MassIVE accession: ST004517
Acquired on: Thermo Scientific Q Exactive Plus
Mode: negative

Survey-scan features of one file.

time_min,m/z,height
0.66,796.383,2.0e5
0.66,787.394,2.0e5
0.66,844.410,1.9e5
0.66,262.930,1.9e5
0.66,91.004,1.8e5
0.66,426.918,1.8e5
0.66,542.898,1.8e5
0.66,541.901,1.6e5
0.66,156.963,1.5e5
0.66,774.395,1.3e5
0.66,427.920,1.3e5
0.66,270.943,1.2e5
0.66,747.357,1.2e5
0.66,675.890,1.2e5
0.66,543.899,1.0e5
0.66,1072.842,1.0e5
0.66,162.980,9.5e4
0.67,630.877,9.5e5
0.67,602.883,8.8e5
0.67,746.858,8.6e5
0.67,632.876,8.4e5
0.67,744.858,7.4e5
0.67,358.945,7.4e5
0.67,532.875,7.0e5
0.67,115.989,6.9e5
0.67,631.878,6.6e5
0.67,131.984,6.0e5
0.67,745.859,5.9e5
0.67,488.902,4.1e5
0.67,146.961,4.1e5
0.67,860.888,4.1e5
0.67,520.891,4.1e5
0.67,738.869,4.0e5
0.67,304.915,3.9e5
0.67,312.903,3.3e5
0.67,859.890,3.3e5
0.67,559.911,3.2e5
0.67,406.909,3.2e5
0.67,974.857,3.0e5
0.67,852.400,2.9e5
